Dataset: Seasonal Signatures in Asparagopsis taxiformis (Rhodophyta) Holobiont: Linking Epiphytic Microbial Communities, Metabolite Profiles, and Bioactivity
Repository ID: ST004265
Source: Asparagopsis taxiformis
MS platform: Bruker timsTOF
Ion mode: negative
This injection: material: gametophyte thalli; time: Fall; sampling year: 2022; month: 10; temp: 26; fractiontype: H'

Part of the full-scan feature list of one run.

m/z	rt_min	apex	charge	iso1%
524.683	5.78	7.3e3	-	-
540.580	5.78	7.3e3	-	-
532.675	5.78	7.2e3	-	-
538.582	5.78	5.0e3	-	-
542.578	5.78	4.9e3	-	-
122.968	5.85	5.3e3	-	-
580.593	5.93	7.9e3	-	-
578.595	5.93	7.4e3	-	-
576.597	5.93	4.1e3	-	-
188.940	5.97	1.2e4	-	-
195.139	6.00	4.5e3	-	-
405.167	6.04	1.7e4	1	22
373.141	6.04	1.7e4	1	25
171.139	6.04	8.4e3	-	-
206.950	6.04	5.5e3	-	-
269.122	6.04	3.9e3	-	-
574.541	6.08	1.8e4	-	-
576.539	6.08	1.4e4	-	-
572.543	6.08	1.1e4	-	-
368.718	6.08	6.7e3	-	-
366.720	6.08	6.2e3	-	-
578.537	6.08	5.3e3	-	-
528.553	6.08	4.7e3	-	-
277.181	6.16	1.7e5	1	19
206.155	6.23	5.9e3	-	-
572.503	6.23	4.5e3	-	-
235.122	6.29	2.2e4	1	14
221.155	6.29	1.3e4	1	17
292.192	6.29	6.5e3	-	-
616.251	6.31	3.9e3	-	-
524.548	6.32	8.1e3	-	-
522.550	6.32	7.2e3	-	-
456.640	6.32	5.3e3	-	-
526.546	6.32	4.3e3	-	-
458.637	6.32	4.3e3	-	-
239.060	6.34	4.1e3	-	-
223.028	6.36	1.0e4	-	-
232.044	6.37	6.2e3	-	-
587.308	6.44	4.8e3	1	41
656.523	6.48	4.3e3	-	-
297.153	6.49	1.7e4	1	18
629.183	6.55	4.1e3	1	31
825.121	6.56	7.0e3	1	32
527.254	6.62	1.6e4	1	24
445.187	6.64	6.7e4	1	29
265.108	6.64	1.0e4	-	-
145.051	6.64	6.0e3	-	-
425.158	6.64	5.1e3	-	-
311.169	6.67	3.8e4	1	20
265.148	6.69	3.0e4	1	12
598.241	6.73	4.2e3	-	-
291.200	6.76	6.3e3	-	-
512.684	6.78	1.0e4	-	-
510.686	6.78	7.2e3	-	-
514.682	6.78	6.9e3	-	-
211.134	6.82	5.4e3	-	-
558.672	6.84	5.5e3	-	-
560.670	6.84	5.1e3	-	-
594.964	6.88	5.1e3	-	-
325.185	6.90	1.4e5	1	21
471.142	6.90	4.3e3	-	-
365.177	6.92	9.7e3	1	21
449.159	6.92	4.6e3	-	-
270.141	6.92	4.3e3	-	-
633.214	6.95	6.9e3	1	25
309.175	6.97	1.2e4	-	-
601.787	6.97	3.9e3	-	-
481.258	6.99	3.9e3	-	-
485.276	7.01	6.1e3	-	-
305.216	7.01	4.7e3	-	-
199.171	7.03	1.9e4	1	14
344.829	7.05	6.1e3	-	-
339.201	7.07	1.5e4	1	26
681.215	7.07	6.4e3	1	32
555.285	7.10	7.4e4	1	28
470.725	7.10	1.4e4	-	-
277.149	7.10	1.2e4	2	35
297.244	7.10	8.2e3	1	17
577.267	7.10	6.7e3	1	27
496.947	7.12	7.7e3	-	-
353.201	7.12	7.1e3	-	-
498.945	7.12	6.7e3	-	-
491.323	7.17	5.6e3	-	-
284.156	7.19	3.9e3	-	-
293.179	7.23	1.6e4	1	15
605.355	7.23	3.9e3	-	-
421.227	7.25	3.7e4	1	23
335.223	7.26	7.5e3	-	-
295.228	7.28	8.6e3	1	17
487.291	7.28	4.3e3	-	-
569.310	7.30	6.5e3	1	35
299.260	7.32	5.2e3	-	-
353.216	7.33	6.9e3	1	24
276.800	7.39	1.1e4	-	-
843.088	7.39	9.1e3	1	34
613.260	7.39	5.4e3	1	37
225.186	7.40	4.6e3	-	-
339.200	7.42	2.5e4	1	23
463.292	7.47	4.9e4	1	26
523.313	7.47	3.1e4	1	29
